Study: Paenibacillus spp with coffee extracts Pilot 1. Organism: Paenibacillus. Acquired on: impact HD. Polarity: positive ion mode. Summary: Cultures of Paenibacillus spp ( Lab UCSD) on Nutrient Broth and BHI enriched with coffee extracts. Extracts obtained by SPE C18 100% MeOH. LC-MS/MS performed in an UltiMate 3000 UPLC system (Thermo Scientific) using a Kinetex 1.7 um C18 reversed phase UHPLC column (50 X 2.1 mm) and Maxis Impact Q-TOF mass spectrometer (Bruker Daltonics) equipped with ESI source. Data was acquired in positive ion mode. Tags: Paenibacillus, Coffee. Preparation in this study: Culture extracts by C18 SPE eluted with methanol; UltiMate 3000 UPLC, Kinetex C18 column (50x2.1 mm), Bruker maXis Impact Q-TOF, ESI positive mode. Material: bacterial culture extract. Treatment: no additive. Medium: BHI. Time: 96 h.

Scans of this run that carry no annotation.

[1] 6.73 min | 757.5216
117.0564, 1;
632.4296, 1;
632.9324, 1;
727.4904, 1;
728.4995, 1;
729.0013, 1;
757.5213, 100

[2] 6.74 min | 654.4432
157.0927, 1;
629.4067, 1;
629.7358, 1;
632.4314, 1;
633.4199, 1;
633.9190, 1;
643.4200, 2;
643.9221, 1;
644.4223, 1;
651.4074, 1;
654.4426, 100

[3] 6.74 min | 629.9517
99.0425, 13;
115.0411, 11;
157.0938, 59;
177.0919, 7;
215.1416, 18;
371.2296, 9;
429.2757, 13;
605.3965, 10;
605.7311, 8;
611.4060, 100;
611.9072, 71;
612.4106, 20;
626.4274, 50;
626.9311, 70;
627.4315, 29;
627.9312, 10

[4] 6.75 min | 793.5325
632.4305, 5;
632.9314, 2;
705.4775, 2;
727.4946, 2;
728.4982, 4;
749.5030, 3;
750.0084, 3;
757.0131, 2;
757.5208, 100;
758.0229, 78;
758.5247, 31;
759.0250, 9;
759.5301, 2;
790.1935, 4;
790.5219, 6;
790.8580, 4;
791.1964, 3;
791.5316, 6;
793.5320, 73

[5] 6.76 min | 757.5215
632.4298, 1;
727.4888, 1;
728.4988, 1;
757.5210, 100

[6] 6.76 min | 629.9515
99.0425, 15;
157.0937, 63;
177.0924, 7;
206.1157, 9;
215.1421, 15;
371.2304, 9;
429.2754, 12;
611.4059, 100;
611.9072, 68;
612.4083, 23;
612.9102, 8;
626.4286, 35;
626.9303, 47;
627.4322, 23

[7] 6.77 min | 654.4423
99.0429, 1;
157.0940, 2;
629.4108, 1;
629.7441, 2;
630.0812, 1;
632.4244, 1;
632.9304, 1;
633.4230, 1;
633.9246, 1;
643.4207, 5;
643.9221, 3;
644.4232, 1;
644.9215, 1;
651.4094, 1;
654.4423, 100

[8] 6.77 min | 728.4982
157.0949, 1;
632.4297, 9;
632.9307, 8;
633.4329, 4;
633.9291, 3;
634.4330, 1;
654.4399, 1;
654.9464, 2;
655.4516, 1;
661.4498, 7;
661.9503, 5;
662.4542, 2;
678.4498, 1;
683.4536, 1;
683.9635, 3;
684.4677, 2;
685.4395, 5;
686.4402, 2;
698.4651, 1;
707.4691, 1;
707.7980, 2;
726.4824, 2;
726.8163, 13;
728.4971, 100

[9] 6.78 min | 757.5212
632.4302, 1;
632.9293, 1;
727.4912, 1;
757.5212, 100

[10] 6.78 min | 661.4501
157.0944, 1;
632.4296, 20;
632.9305, 11;
633.4318, 3;
633.9338, 1;
658.7654, 2;
659.1025, 2;
659.4375, 1;
659.7700, 1;
661.4510, 100

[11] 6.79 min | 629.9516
99.0422, 17;
157.0940, 60;
177.0922, 9;
215.1428, 13;
371.2315, 10;
429.2741, 10;
600.0552, 7;
611.4058, 100;
611.9074, 74;
612.4117, 18;
626.4288, 21;
626.9301, 22;
627.4318, 13

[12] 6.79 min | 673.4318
632.4290, 100;
632.9304, 82;
633.4323, 35;
633.9327, 10;
634.4363, 2;
643.4230, 2;
673.4418, 2

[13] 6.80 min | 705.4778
157.0939, 1;
632.4291, 44;
632.9310, 33;
633.4319, 15;
633.9330, 4;
634.4352, 1;
661.4514, 28;
661.9519, 21;
662.4536, 11;
662.9589, 2;
663.4586, 1;
677.4655, 2;
677.9680, 1;
678.1129, 1;
678.4550, 2;
683.4526, 1;
701.9450, 1;
702.4510, 1;
702.7957, 2;
703.1320, 2;
703.4601, 1;
705.4781, 100

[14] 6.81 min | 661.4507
157.0939, 1;
632.4291, 6;
632.9306, 4;
633.4327, 1;
640.4283, 1;
658.7682, 1;
659.1021, 1;
659.4355, 1;
661.4507, 100

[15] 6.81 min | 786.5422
117.0570, 1;
175.1073, 1;
632.4300, 1;
632.9307, 1;
661.4505, 1;
661.9520, 1;
705.4772, 1;
705.9800, 1;
726.8165, 1;
727.1517, 1;
727.4881, 1;
749.5040, 1;
750.0056, 1;
750.5083, 1;
756.5126, 2;
757.0141, 1;
757.5207, 22;
758.0233, 16;
758.5247, 6;
759.0283, 1;
760.8421, 1;
761.1736, 1;
782.8138, 1;
786.5425, 100

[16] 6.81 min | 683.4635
157.0928, 1;
632.4230, 1;
654.4335, 1;
662.4426, 1;
663.4387, 1;
672.4453, 1;
680.4167, 1;
683.4636, 100

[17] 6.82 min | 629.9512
99.0427, 13;
157.0936, 56;
177.0910, 12;
215.1417, 15;
429.2716, 13;
611.4060, 100;
611.9074, 64;
612.4050, 19;
626.4250, 11;
626.9323, 12;
627.0630, 9;
628.4007, 11

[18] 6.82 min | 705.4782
632.4291, 22;
632.9308, 17;
633.4326, 7;
633.9363, 2;
661.4506, 57;
661.9532, 45;
662.4536, 20;
662.9551, 7;
663.4538, 2;
672.4371, 1;
677.4640, 2;
677.9639, 1;
678.1099, 1;
678.4490, 2;
702.4550, 2;
702.7969, 3;
703.1320, 3;
703.4619, 2;
705.4778, 100

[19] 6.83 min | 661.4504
157.0933, 1;
632.4296, 1;
632.9304, 1;
640.4268, 1;
661.4504, 100

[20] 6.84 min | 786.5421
117.0561, 1;
661.4502, 1;
661.9531, 1;
726.8148, 1;
727.1509, 1;
756.5128, 1;
757.0138, 1;
757.5202, 8;
758.0229, 5;
758.5242, 2;
759.0290, 1;
760.8411, 1;
761.5101, 1;
786.5420, 100

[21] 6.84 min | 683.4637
157.0938, 1;
654.4335, 1;
663.4341, 1;
663.7738, 1;
672.4432, 1;
683.4637, 100

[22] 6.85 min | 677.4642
157.0947, 1;
624.7480, 1;
632.4319, 2;
632.9319, 8;
633.4325, 6;
633.9348, 2;
634.4229, 1;
648.7574, 1;
649.0881, 1;
654.0989, 2;
654.4313, 2;
654.7633, 1;
672.4463, 1;
673.7811, 1;
674.1146, 2;
674.4465, 2;
674.7614, 1;
675.4305, 1;
675.7518, 1;
675.9467, 1;
677.4636, 100

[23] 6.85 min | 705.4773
632.4283, 4;
632.9309, 4;
661.4503, 100;
661.9521, 80;
662.4534, 34;
662.9541, 10;
663.4534, 3;
672.4443, 3;
702.7961, 4;
703.1300, 6;
703.4677, 3;
705.4767, 56

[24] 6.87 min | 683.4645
157.0928, 1;
662.4418, 1;
663.4411, 1;
663.7704, 1;
664.1025, 1;
672.4427, 1;
672.9410, 1;
680.4211, 1;
683.4639, 100

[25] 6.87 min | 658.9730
99.0425, 15;
157.0937, 65;
206.1156, 12;
215.1428, 14;
371.2311, 10;
429.2752, 13;
634.0810, 12;
634.4139, 12;
640.4274, 75;
640.9283, 52;
641.4297, 16;
655.4507, 76;
655.9526, 100;
656.0809, 8;
656.4533, 45;
656.9551, 16

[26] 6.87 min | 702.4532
661.4501, 100;
661.9517, 81;
662.4539, 36;
662.9554, 10;
663.4552, 3;
672.4409, 2;
699.4730, 2;
699.9789, 2

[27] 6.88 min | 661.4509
157.0932, 1;
640.4269, 1;
640.9285, 1;
661.4510, 100

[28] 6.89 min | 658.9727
99.0422, 24;
157.0937, 90;
177.0920, 12;
215.1424, 24;
371.2320, 13;
429.2754, 14;
634.0802, 15;
634.4169, 16;
640.4280, 100;
640.9293, 74;
641.4323, 18;
655.4505, 70;
655.9519, 90;
656.4539, 42;
656.9576, 15

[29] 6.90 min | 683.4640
99.0422, 1;
157.0935, 2;
625.0793, 1;
634.4113, 1;
639.4221, 1;
658.7709, 1;
659.1104, 1;
659.4380, 1;
661.4532, 1;
661.9526, 1;
662.9429, 1;
663.4331, 2;
663.7708, 2;
664.1111, 1;
664.4448, 1;
672.4426, 3;
672.9450, 2;
673.4435, 1;
680.0888, 1;
680.4180, 1;
683.4642, 100

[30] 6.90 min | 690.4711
157.0936, 1;
661.4509, 36;
661.9526, 21;
662.4554, 7;
662.9581, 2;
687.4438, 1;
688.1205, 3;
688.4576, 2;
688.7924, 2;
690.4725, 100
